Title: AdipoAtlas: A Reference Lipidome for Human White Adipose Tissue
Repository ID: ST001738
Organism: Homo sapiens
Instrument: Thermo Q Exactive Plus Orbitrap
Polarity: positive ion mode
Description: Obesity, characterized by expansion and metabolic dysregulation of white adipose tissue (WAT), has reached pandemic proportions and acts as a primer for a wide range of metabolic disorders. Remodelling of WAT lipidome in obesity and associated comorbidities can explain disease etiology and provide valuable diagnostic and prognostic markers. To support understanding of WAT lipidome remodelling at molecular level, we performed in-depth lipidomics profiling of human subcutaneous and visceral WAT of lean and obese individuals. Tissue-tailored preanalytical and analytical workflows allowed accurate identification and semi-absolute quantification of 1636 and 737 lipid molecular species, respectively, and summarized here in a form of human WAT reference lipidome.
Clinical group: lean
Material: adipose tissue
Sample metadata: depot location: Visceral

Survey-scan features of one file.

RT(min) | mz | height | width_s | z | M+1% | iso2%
15.94 | 214.090 | 2.1e8 | 58 | - | - | -
15.94 | 216.085 | 9.5e6 | 272 | - | - | -
15.96 | 165.091 | 1.6e7 | 10 | - | - | -
15.99 | 144.982 | 8.7e6 | 6 | - | - | -
16.04 | 144.982 | 7.8e6 | 6 | - | - | -
16.05 | 570.547 | 1.1e7 | 11 | 1 | 37 | 8
16.09 | 744.553 | 1.6e7 | 8 | 1 | 43 | 11
16.09 | 184.073 | 6.8e6 | 2 | - | - | -
16.15 | 369.351 | 9.3e6 | 13 | 1 | 30 | 4
16.16 | 184.073 | 1.6e7 | 5 | 1 | 5 | -
16.17 | 198.185 | 1.2e7 | 7 | - | - | -
16.18 | 832.584 | 6.6e6 | 13 | 1 | 58 | -
16.19 | 703.574 | 3.9e8 | 12 | 1 | 45 | 10
16.19 | 725.556 | 7.7e7 | 11 | 1 | 40 | 9
16.19 | 806.569 | 7.3e7 | 11 | 1 | 51 | 12
16.21 | 144.982 | 6.6e6 | 4 | - | - | -
16.22 | 764.558 | 8.8e6 | 12 | 1 | 44 | 9
16.22 | 100.076 | 7.8e6 | 20 | - | - | -
16.22 | 1406.141 | 7.0e6 | 9 | 1 | 87 | 44
16.30 | 158.027 | 1.3e7 | 16 | - | - | -
16.31 | 144.982 | 7.3e6 | 10 | - | - | -
16.33 | 738.646 | 3.3e7 | 13 | 1 | 44 | 10
16.40 | 706.538 | 4.1e7 | 12 | 1 | 44 | 10
16.40 | 198.185 | 1.1e7 | 2 | - | - | -
16.40 | 144.982 | 6.4e6 | 14 | - | - | -
16.41 | 158.027 | 1.3e7 | 4 | 1 | 6 | -
16.42 | 184.073 | 7.1e6 | 7 | - | - | -
16.45 | 754.535 | 6.3e6 | 15 | - | - | -
16.47 | 734.559 | 1.2e7 | 14 | - | - | -
16.47 | 729.590 | 1.0e7 | 16 | - | - | -
16.49 | 732.553 | 1.2e8 | 14 | 1 | 42 | -
16.53 | 198.185 | 1.2e7 | 15 | - | - | -
16.54 | 158.027 | 1.3e7 | 7 | - | - | -
16.57 | 782.569 | 2.3e8 | 11 | 1 | 48 | -
16.57 | 808.584 | 7.2e7 | 12 | 1 | 50 | 14
16.57 | 804.550 | 1.5e7 | 10 | 1 | 47 | -
16.66 | 158.027 | 1.5e7 | 7 | - | - | -
16.68 | 100.076 | 6.6e6 | 13 | 1 | 10 | -
16.69 | 556.530 | 1.4e7 | 10 | 1 | 41 | 10
16.74 | 758.569 | 7.7e8 | 12 | 1 | 47 | 12
16.74 | 784.584 | 1.4e8 | 15 | 1 | 49 | 12
16.74 | 184.073 | 8.2e6 | 10 | - | - | -
16.75 | 198.185 | 1.0e7 | 4 | - | - | -
16.83 | 705.590 | 2.4e7 | 12 | 1 | 42 | -
16.85 | 780.551 | 2.1e7 | 22 | 1 | 45 | -
16.90 | 214.090 | 2.0e8 | 29 | - | - | -
16.98 | 198.185 | 1.2e7 | 11 | - | - | -
16.98 | 100.076 | 6.9e6 | 10 | - | - | -
17.01 | 158.027 | 1.4e7 | 5 | - | - | -
17.04 | 717.590 | 7.6e6 | 12 | 1 | 41 | 11
17.04 | 100.076 | 6.4e6 | 2 | - | - | -
17.05 | 216.085 | 9.7e6 | 21 | - | - | -
17.08 | 556.493 | 7.8e6 | 14 | 1 | 35 | 9
17.10 | 753.613 | 2.6e8 | 11 | 1 | 45 | 10
17.10 | 663.453 | 7.9e7 | 9 | 1 | 46 | 12
17.10 | 752.606 | 1.7e7 | 11 | - | - | -
17.10 | 680.480 | 1.5e7 | 9 | 1 | 51 | 10
17.10 | 720.553 | 1.4e7 | 12 | 1 | 46 | 11
17.10 | 198.185 | 1.2e7 | 6 | - | - | -
17.10 | 100.076 | 8.4e6 | 26 | - | - | -
17.14 | 775.594 | 1.6e7 | 17 | 1 | 41 | -
17.15 | 766.574 | 4.9e7 | 13 | 1 | 47 | 13
17.15 | 746.569 | 1.4e7 | 14 | 1 | 45 | 12
17.15 | 810.600 | 1.3e7 | 13 | 1 | 50 | 16
17.15 | 716.558 | 1.1e7 | 13 | 1 | 48 | 10
17.15 | 806.566 | 6.6e6 | 36 | 1 | 53 | -
17.17 | 198.185 | 1.2e7 | 3 | - | - | -
17.17 | 792.589 | 1.2e7 | 16 | 1 | 47 | -
17.19 | 158.027 | 1.4e7 | 8 | - | - | -
17.22 | 198.185 | 1.1e7 | 3 | - | - | -
17.29 | 144.982 | 6.7e6 | 6 | - | - | -
17.30 | 214.090 | 2.1e8 | 26 | - | - | -
17.32 | 582.509 | 8.3e6 | 12 | 1 | 37 | -
17.36 | 724.527 | 1.7e7 | 10 | 1 | 46 | -
17.41 | 794.605 | 2.1e7 | 13 | 1 | 49 | 13
17.43 | 750.543 | 7.7e6 | 10 | 1 | 51 | 13
17.43 | 742.574 | 1.7e8 | 13 | 1 | 45 | 11
17.43 | 768.590 | 4.7e7 | 13 | 1 | 45 | 12
17.43 | 764.556 | 1.6e7 | 14 | - | - | -
17.46 | 765.559 | 7.0e6 | 16 | - | - | -
17.48 | 538.519 | 7.8e6 | 11 | 1 | 37 | 10
17.51 | 158.027 | 1.5e7 | 23 | 1 | 7 | -
17.51 | 216.085 | 9.4e6 | 36 | - | - | -
17.55 | 772.584 | 1.3e7 | 16 | 1 | 47 | 15
17.56 | 144.982 | 6.5e6 | 4 | - | - | -
17.56 | 100.076 | 6.6e6 | 9 | - | - | -
17.58 | 144.982 | 6.7e6 | 6 | - | - | -
17.61 | 198.185 | 1.2e7 | 37 | - | - | -
17.62 | 700.527 | 1.7e7 | 11 | 1 | 42 | 10
17.62 | 835.603 | 9.6e6 | 10 | 1 | 25 | -
17.62 | 590.512 | 6.4e6 | 7 | 1 | 39 | 9
17.66 | 770.606 | 2.1e7 | 11 | 1 | 45 | 12
17.66 | 834.600 | 1.8e7 | 10 | - | - | -
17.66 | 568.530 | 8.9e6 | 11 | 1 | 35 | 8
17.66 | 550.519 | 8.1e6 | 9 | 1 | 39 | 9
17.70 | 744.590 | 3.5e7 | 10 | 1 | 47 | 12
17.75 | 782.566 | 1.6e7 | 23 | - | - | -
17.75 | 731.606 | 6.4e7 | 11 | 1 | 45 | 11
17.75 | 184.073 | 9.6e6 | 6 | - | - | -
17.78 | 216.085 | 8.9e6 | 9 | - | - | -
17.79 | 158.027 | 1.3e7 | 3 | 1 | 8 | -
17.82 | 760.585 | 6.3e8 | 13 | 1 | 48 | 12
17.82 | 734.569 | 1.9e8 | 13 | 1 | 45 | 11
17.82 | 184.073 | 1.1e7 | 7 | 1 | 7 | -
17.82 | 783.570 | 7.0e6 | 24 | - | - | -
17.89 | 216.085 | 9.3e6 | 6 | - | - | -
17.91 | 184.073 | 7.5e6 | 7 | - | - | -
17.95 | 216.085 | 9.1e6 | 3 | - | - | -
17.99 | 810.600 | 1.5e8 | 11 | 1 | 51 | 13
17.99 | 836.616 | 8.6e6 | 21 | 1 | 56 | 14
17.99 | 757.621 | 7.1e6 | 13 | - | - | -
18.00 | 832.582 | 6.7e6 | 10 | 1 | 51 | 8
18.01 | 158.027 | 1.5e7 | 13 | - | - | -
18.01 | 216.085 | 9.0e6 | 5 | - | - | -
18.08 | 216.085 | 9.2e6 | 4 | - | - | -
18.12 | 812.615 | 9.5e6 | 8 | 1 | 58 | -
18.14 | 768.553 | 9.5e6 | 9 | 1 | 49 | 14
18.15 | 786.600 | 3.9e8 | 13 | 1 | 49 | 13
18.17 | 198.185 | 1.2e7 | 4 | - | - | -
18.20 | 158.027 | 1.5e7 | 8 | - | - | -
18.30 | 808.582 | 2.5e7 | 18 | 1 | 45 | -
18.38 | 198.185 | 1.3e7 | 13 | - | - | -
18.38 | 523.472 | 1.2e7 | 10 | 1 | 40 | 7
18.38 | 558.509 | 1.2e7 | 10 | 1 | 33 | 6
18.38 | 563.464 | 8.9e6 | 9 | 1 | 37 | 7
18.41 | 158.027 | 1.4e7 | 4 | - | - | -
18.43 | 584.525 | 3.6e7 | 11 | 1 | 38 | 8
18.43 | 589.480 | 2.4e7 | 11 | 1 | 39 | 7
18.43 | 549.488 | 1.9e7 | 10 | 1 | 41 | 7
18.46 | 158.027 | 1.6e7 | 8 | - | - | -
18.50 | 550.556 | 6.4e6 | 10 | 1 | 40 | 8
18.51 | 744.590 | 5.7e7 | 17 | 1 | 45 | 11
18.51 | 144.982 | 6.6e6 | 5 | - | - | -
18.51 | 198.185 | 1.3e7 | 8 | - | - | -
18.54 | 812.616 | 3.4e7 | 16 | 1 | 51 | 14
18.54 | 718.574 | 2.1e7 | 18 | - | - | -
18.54 | 766.571 | 6.8e6 | 15 | - | - | -
18.57 | 774.600 | 9.5e6 | 19 | - | - | -
18.57 | 719.577 | 9.0e6 | 17 | 1 | 24 | 5
18.60 | 158.027 | 1.5e7 | 2 | - | - | -
18.64 | 794.605 | 8.3e6 | 16 | - | - | -
18.66 | 610.540 | 8.0e7 | 9 | 1 | 39 | 9
18.66 | 636.556 | 5.1e7 | 9 | 1 | 43 | 9
18.66 | 615.496 | 3.9e7 | 11 | 1 | 39 | 9
18.66 | 641.511 | 2.5e7 | 11 | 1 | 41 | 9
18.66 | 575.503 | 2.0e7 | 8 | 1 | 41 | 9
18.66 | 601.519 | 8.7e6 | 8 | 1 | 43 | 10
18.66 | 702.543 | 8.6e6 | 8 | 1 | 44 | 10
18.69 | 198.185 | 1.3e7 | 14 | 1 | 14 | -
18.69 | 100.076 | 7.6e6 | 84 | - | - | -
18.72 | 746.606 | 2.4e7 | 18 | 1 | 48 | 13
18.72 | 752.558 | 1.7e7 | 9 | 1 | 50 | 12
18.75 | 158.027 | 1.7e7 | 15 | 1 | 7 | -
18.75 | 216.085 | 1.1e7 | 92 | - | - | -
18.80 | 720.590 | 1.2e7 | 18 | 1 | 46 | -
18.81 | 144.982 | 6.6e6 | 7 | - | - | -
18.83 | 198.185 | 1.2e7 | 18 | - | - | -
18.83 | 771.609 | 8.5e6 | 20 | - | - | -
18.87 | 770.605 | 1.7e7 | 20 | - | - | -
18.90 | 144.982 | 6.6e6 | 4 | - | - | -
18.90 | 158.027 | 1.6e7 | 3 | - | - | -
18.93 | 728.558 | 1.0e7 | 10 | 1 | 46 | -
18.95 | 158.027 | 1.6e7 | 3 | - | - | -
19.09 | 811.668 | 2.4e7 | 15 | 1 | 50 | 13
19.09 | 772.621 | 9.6e6 | 13 | 1 | 48 | 14
19.09 | 814.631 | 7.6e6 | 27 | 1 | 53 | 14
19.11 | 198.185 | 1.2e7 | 3 | - | - | -
19.15 | 759.637 | 5.3e7 | 11 | 1 | 47 | 12
19.15 | 781.619 | 8.8e6 | 13 | 1 | 46 | 12
19.23 | 788.616 | 1.6e8 | 15 | 1 | 49 | 13
19.23 | 762.600 | 3.2e7 | 14 | 1 | 45 | 12
19.23 | 785.653 | 1.9e7 | 14 | 1 | 50 | 12
19.23 | 810.598 | 1.5e7 | 21 | 1 | 50 | 11
19.42 | 198.185 | 1.3e7 | 15 | 1 | 13 | -
19.43 | 144.982 | 6.8e6 | 11 | - | - | -
19.47 | 158.027 | 1.6e7 | 20 | 1 | 8 | -
19.60 | 638.572 | 8.7e7 | 9 | 1 | 41 | 12
19.60 | 577.519 | 7.4e7 | 9 | 1 | 40 | 8
19.60 | 643.527 | 2.7e7 | 14 | 1 | 44 | 13
19.60 | 603.535 | 2.5e7 | 9 | 1 | 45 | 13
19.60 | 646.537 | 2.1e7 | 12 | 1 | 41 | 8
19.60 | 606.545 | 1.9e7 | 9 | 1 | 42 | 7
19.60 | 551.503 | 1.6e7 | 9 | 1 | 39 | -
19.61 | 612.556 | 1.5e8 | 9 | 1 | 41 | 8
19.61 | 641.582 | 6.7e7 | 9 | 1 | 40 | 7
19.61 | 617.511 | 4.8e7 | 13 | 1 | 41 | 8
19.61 | 339.289 | 1.8e7 | 11 | 1 | 26 | -
19.61 | 198.185 | 1.4e7 | 7 | - | - | -
19.61 | 100.076 | 7.7e6 | 86 | - | - | -
19.63 | 586.541 | 1.7e7 | 10 | 1 | 37 | 9
19.65 | 313.274 | 1.6e7 | 10 | 1 | 21 | -
19.65 | 591.496 | 6.8e6 | 15 | - | - | -
19.66 | 158.027 | 1.7e7 | 6 | - | - | -
19.71 | 578.587 | 2.6e7 | 9 | 1 | 41 | 8
19.76 | 158.027 | 1.6e7 | 5 | - | - | -
19.78 | 198.185 | 1.3e7 | 32 | - | - | -
19.81 | 773.653 | 8.0e6 | 17 | 1 | 45 | 11
19.82 | 144.982 | 6.6e6 | 22 | - | - | -
19.86 | 158.027 | 1.5e7 | 7 | - | - | -
19.86 | 216.085 | 1.0e7 | 23 | - | - | -
19.87 | 799.668 | 7.7e6 | 20 | 1 | 52 | 13
19.91 | 158.027 | 1.6e7 | 6 | - | - | -
20.05 | 835.666 | 2.3e7 | 17 | - | - | -
20.08 | 158.027 | 1.6e7 | 7 | 1 | 7 | -
20.11 | 813.684 | 1.0e8 | 14 | 1 | 52 | 14
20.13 | 836.669 | 1.2e7 | 18 | 1 | 27 | -
20.22 | 158.027 | 1.7e7 | 18 | - | - | -
20.32 | 787.668 | 9.1e7 | 13 | 1 | 51 | 13
20.32 | 198.185 | 1.3e7 | 11 | - | - | -
20.36 | 198.185 | 1.3e7 | 15 | - | - | -
20.38 | 809.650 | 1.9e7 | 18 | 1 | 48 | -
20.58 | 158.027 | 1.6e7 | 7 | - | - | -
20.62 | 632.634 | 1.3e7 | 10 | 1 | 48 | 10
20.67 | 158.027 | 1.6e7 | 4 | - | - | -
20.71 | 158.027 | 1.6e7 | 6 | 1 | 8 | -
20.72 | 198.185 | 1.3e7 | 11 | - | - | -
20.73 | 645.543 | 1.2e7 | 11 | 1 | 42 | -
20.73 | 640.587 | 9.4e6 | 10 | 1 | 40 | 9
20.75 | 144.982 | 6.7e6 | 9 | - | - | -
20.81 | 606.618 | 1.7e7 | 10 | 1 | 44 | 10
20.85 | 214.090 | 2.5e8 | 221 | - | - | -
20.85 | 158.027 | 1.8e7 | 6 | - | - | -
20.90 | 801.684 | 2.0e7 | 15 | 1 | 52 | 13
20.91 | 670.611 | 6.5e6 | 9 | 1 | 45 | 11
20.97 | 158.027 | 1.7e7 | 8 | - | - | -
21.12 | 144.982 | 6.4e6 | 23 | - | - | -
21.13 | 158.027 | 1.7e7 | 3 | 1 | 7 | -
21.23 | 100.076 | 7.5e6 | 18 | - | - | -
21.29 | 158.027 | 1.6e7 | 3 | - | - | -
21.33 | 158.027 | 1.6e7 | 3 | - | - | -
21.41 | 158.027 | 1.7e7 | 7 | - | - | -
21.43 | 815.700 | 3.5e7 | 13 | 1 | 52 | 14
21.43 | 837.682 | 1.2e7 | 12 | 1 | 49 | 13
21.48 | 100.076 | 7.4e6 | 38 | - | - | -
21.58 | 158.027 | 1.8e7 | 6 | - | - | -
21.63 | 144.982 | 6.3e6 | 21 | - | - | -
21.64 | 158.027 | 1.6e7 | 5 | - | - | -
21.73 | 158.027 | 1.8e7 | 3 | - | - | -
21.78 | 158.027 | 1.8e7 | 4 | - | - | -
21.84 | 214.090 | 2.5e8 | 36 | - | - | -
21.84 | 158.027 | 1.8e7 | 4 | - | - | -
21.98 | 214.090 | 2.6e8 | 3 | - | - | -
21.99 | 158.027 | 1.9e7 | 13 | 1 | 7 | 5
22.00 | 805.706 | 9.0e6 | 10 | 1 | 59 | 19
22.03 | 214.090 | 2.5e8 | 3 | - | - | -
22.14 | 214.090 | 2.4e8 | 7 | - | - | -
22.22 | 214.090 | 2.5e8 | 7 | - | - | -
22.22 | 158.027 | 1.8e7 | 10 | - | - | -
22.28 | 214.090 | 2.6e8 | 3 | - | - | -
22.31 | 141.000 | 6.3e6 | 10 | - | - | -
22.34 | 100.076 | 7.7e6 | 23 | - | - | -
22.40 | 158.027 | 1.9e7 | 9 | 1 | 7 | -
22.41 | 686.642 | 7.8e6 | 8 | 1 | 48 | 11
22.46 | 214.090 | 2.6e8 | 13 | - | - | -
22.51 | 100.076 | 7.3e6 | 37 | - | - | -
22.57 | 158.027 | 1.7e7 | 2 | - | - | -
22.60 | 805.706 | 1.1e7 | 8 | 1 | 60 | 18
22.66 | 214.090 | 2.6e8 | 15 | - | - | -
22.82 | 214.090 | 2.5e8 | 3 | - | - | -
22.87 | 214.090 | 2.7e8 | 6 | - | - | -
22.87 | 158.027 | 2.0e7 | 10 | 1 | 7 | 5
22.95 | 198.185 | 1.4e7 | 127 | - | - | -
23.02 | 214.090 | 2.7e8 | 9 | - | - | -
23.02 | 158.027 | 1.9e7 | 7 | - | - | -
23.09 | 766.691 | 7.8e6 | 9 | 1 | 52 | 14
23.10 | 792.707 | 9.9e6 | 10 | 1 | 51 | 14
23.11 | 198.185 | 1.3e7 | 21 | - | - | -
23.11 | 818.723 | 1.3e7 | 9 | 1 | 57 | 16
23.13 | 158.027 | 1.8e7 | 3 | - | - | -
23.28 | 158.027 | 1.6e7 | 3 | - | - | -
23.30 | 214.090 | 2.7e8 | 14 | - | - | -
23.30 | 158.027 | 1.9e7 | 3 | - | - | -
23.34 | 896.770 | 6.7e6 | 9 | 1 | 60 | 20
23.37 | 870.754 | 7.9e6 | 12 | 1 | 66 | 18
23.37 | 100.076 | 7.6e6 | 24 | - | - | -
23.47 | 198.185 | 1.3e7 | 9 | - | - | -
23.48 | 158.027 | 2.0e7 | 12 | 1 | 7 | -
23.54 | 158.027 | 1.9e7 | 3 | 1 | 7 | -
23.60 | 158.027 | 1.7e7 | 4 | - | - | -
23.61 | 794.723 | 2.7e7 | 7 | 1 | 52 | 15
23.63 | 846.754 | 4.6e7 | 9 | 1 | 60 | 18
23.63 | 820.738 | 3.8e7 | 10 | 1 | 55 | -
23.63 | 851.709 | 7.5e6 | 9 | 1 | 60 | 15
23.63 | 100.076 | 7.2e6 | 18 | - | - | -
23.65 | 158.027 | 1.9e7 | 5 | - | - | -
23.74 | 158.027 | 1.9e7 | 9 | - | - | -
23.75 | 872.770 | 4.1e7 | 12 | 1 | 60 | 20
23.75 | 898.785 | 2.5e7 | 9 | 1 | 63 | -
23.75 | 877.725 | 8.7e6 | 11 | 1 | 60 | 20
23.84 | 231.116 | 9.6e6 | 484 | - | - | -
23.97 | 214.090 | 2.7e8 | 6 | - | - | -
23.98 | 158.027 | 2.0e7 | 13 | 1 | 7 | -
24.05 | 198.185 | 1.3e7 | 32 | - | - | -
24.05 | 853.725 | 7.2e6 | 17 | 1 | 60 | 17
24.05 | 100.076 | 6.9e6 | 39 | 1 | 10 | -
24.10 | 158.027 | 1.9e7 | 4 | - | - | -
24.13 | 848.770 | 7.3e7 | 12 | 1 | 57 | 17
24.15 | 158.027 | 1.9e7 | 7 | - | - | -
24.18 | 900.801 | 6.6e7 | 10 | 1 | 62 | 21
24.18 | 822.754 | 4.6e7 | 9 | 1 | 57 | 17
24.20 | 874.785 | 1.4e8 | 9 | 1 | 60 | 20
24.21 | 879.740 | 1.2e7 | 11 | 1 | 60 | 20
24.21 | 796.738 | 9.3e6 | 8 | 1 | 63 | 17
24.25 | 158.027 | 1.9e7 | 3 | - | - | -
24.33 | 214.090 | 2.7e8 | 29 | - | - | -
24.33 | 158.027 | 2.0e7 | 5 | 1 | 7 | -
24.39 | 158.027 | 2.0e7 | 2 | - | - | -
24.39 | 862.785 | 7.6e6 | 9 | 1 | 56 | 17
24.56 | 214.090 | 2.8e8 | 6 | - | - | -
24.56 | 158.027 | 2.0e7 | 4 | - | - | -
24.59 | 907.772 | 7.0e6 | 10 | 1 | 63 | 23
24.64 | 902.816 | 6.8e7 | 13 | 1 | 64 | 22
24.64 | 905.826 | 1.6e7 | 11 | - | - | -
24.67 | 906.830 | 7.1e6 | 11 | 1 | 30 | 7
24.69 | 158.027 | 1.9e7 | 5 | - | - | -
24.74 | 876.801 | 1.7e8 | 10 | 1 | 61 | 19
24.74 | 100.076 | 7.1e6 | 15 | - | - | -
24.75 | 881.756 | 1.1e7 | 13 | 1 | 61 | 19
24.78 | 850.785 | 5.9e7 | 9 | 1 | 56 | 18
24.86 | 214.090 | 2.7e8 | 20 | - | - | -
24.86 | 158.027 | 1.9e7 | 11 | - | - | -
24.89 | 824.770 | 7.8e6 | 10 | 1 | 60 | -
24.94 | 158.027 | 2.0e7 | 7 | - | - | -
24.97 | 198.185 | 1.3e7 | 72 | - | - | -
25.02 | 158.027 | 2.0e7 | 5 | - | - | -
25.06 | 100.076 | 6.6e6 | 15 | - | - | -
25.14 | 214.090 | 2.8e8 | 11 | - | - | -
25.14 | 158.027 | 2.1e7 | 5 | - | - | -
25.28 | 100.076 | 6.5e6 | 9 | - | - | -
25.33 | 214.090 | 2.8e8 | 3 | - | - | -
25.35 | 158.027 | 2.0e7 | 6 | - | - | -
25.41 | 214.090 | 2.7e8 | 3 | - | - | -
25.43 | 904.832 | 2.5e7 | 11 | 1 | 62 | 21
25.43 | 909.788 | 7.1e6 | 15 | 1 | 61 | 19
25.47 | 879.820 | 8.4e6 | 11 | - | - | -
25.50 | 878.817 | 1.4e7 | 11 | - | - | -
25.52 | 158.027 | 2.0e7 | 5 | - | - | -
25.59 | 214.090 | 2.8e8 | 8 | - | - | -
25.59 | 158.027 | 2.0e7 | 3 | 1 | 6 | 5
25.73 | 214.090 | 2.8e8 | 11 | - | - | -
25.82 | 100.076 | 6.5e6 | 14 | - | - | -
25.92 | 100.076 | 6.6e6 | 11 | 1 | 10 | -
25.95 | 214.090 | 2.9e8 | 5 | - | - | -
25.95 | 158.027 | 2.2e7 | 5 | 1 | 7 | 5
26.02 | 158.027 | 2.0e7 | 3 | - | - | -
26.03 | 214.090 | 2.9e8 | 4 | 1 | 11 | 5
26.05 | 198.185 | 1.3e7 | 45 | - | - | -
26.10 | 158.027 | 2.1e7 | 12 | - | - | -
26.25 | 214.090 | 2.5e8 | 2 | - | - | -
26.35 | 214.090 | 2.7e8 | 4 | - | - | -
26.36 | 158.027 | 2.0e7 | 6 | 1 | 7 | 5
26.37 | 100.076 | 6.9e6 | 9 | - | - | -
26.50 | 214.090 | 2.8e8 | 13 | - | - | -
26.50 | 158.027 | 2.0e7 | 7 | - | - | -
26.60 | 214.090 | 2.6e8 | 11 | - | - | -
26.74 | 158.027 | 1.9e7 | 6 | - | - | -
26.75 | 100.076 | 6.9e6 | 11 | - | - | -
26.82 | 158.027 | 1.9e7 | 6 | 1 | 7 | 5
26.88 | 214.090 | 2.7e8 | 8 | - | - | -
27.01 | 158.027 | 2.0e7 | 2 | 1 | 6 | -
27.03 | 214.090 | 2.7e8 | 7 | - | - | -
27.14 | 158.027 | 2.0e7 | 5 | - | - | -
27.19 | 100.076 | 7.0e6 | 4 | - | - | -
27.20 | 214.090 | 2.8e8 | 15 | - | - | -
27.20 | 158.027 | 2.1e7 | 13 | - | - | -
27.43 | 214.090 | 2.8e8 | 22 | - | - | -
27.43 | 158.027 | 2.0e7 | 4 | 1 | 7 | 4
27.45 | 100.076 | 7.4e6 | 11 | - | - | -
27.46 | 158.027 | 1.9e7 | 8 | - | - | -
27.51 | 144.982 | 3.4e7 | 3 | - | - | -
27.51 | 198.185 | 1.4e7 | 93 | - | - | -
27.52 | 146.980 | 2.9e7 | 2 | 1 | 3 | -
27.52 | 103.956 | 9.5e6 | 2 | - | - | -
27.52 | 125.986 | 6.7e6 | 3 | - | - | -
27.55 | 144.982 | 1.3e8 | 2 | - | - | -
27.55 | 164.013 | 2.2e7 | 3 | - | - | -
27.55 | 103.956 | 1.9e7 | 3 | - | - | -
27.57 | 144.982 | 1.9e8 | 2 | - | - | -
27.58 | 158.027 | 1.8e7 | 8 | - | - | -
27.58 | 164.013 | 2.8e7 | 2 | - | - | -
27.59 | 103.956 | 4.6e7 | 4 | 1 | 2 | -
27.60 | 121.966 | 1.6e7 | 5 | - | - | -
27.60 | 100.076 | 6.7e6 | 13 | - | - | -
27.61 | 164.013 | 3.4e7 | 4 | - | - | -
27.61 | 125.986 | 1.9e7 | 11 | 1 | 4 | 1
27.61 | 166.011 | 1.5e7 | 14 | - | - | -
27.61 | 186.044 | 1.4e7 | 9 | 1 | 7 | 1
27.64 | 146.980 | 1.6e8 | 3 | - | - | -
27.65 | 123.965 | 1.2e7 | 5 | - | - | -
27.65 | 144.982 | 3.7e8 | 5 | - | - | -
27.65 | 121.966 | 2.6e7 | 5 | - | - | -
27.65 | 105.954 | 2.5e7 | 3 | - | - | -
27.67 | 167.013 | 8.6e6 | 7 | - | - | -
27.71 | 144.982 | 4.5e8 | 4 | 1 | 5 | 47
27.71 | 121.966 | 2.9e7 | 7 | 1 | 3 | -
27.72 | 103.956 | 6.1e7 | 6 | 1 | 2 | 45
27.72 | 147.984 | 9.1e6 | 5 | - | - | -
27.73 | 100.076 | 6.3e6 | 4 | - | - | -
27.74 | 144.982 | 4.0e8 | 4 | - | - | -
27.74 | 121.966 | 2.8e7 | 3 | 1 | 3 | 52
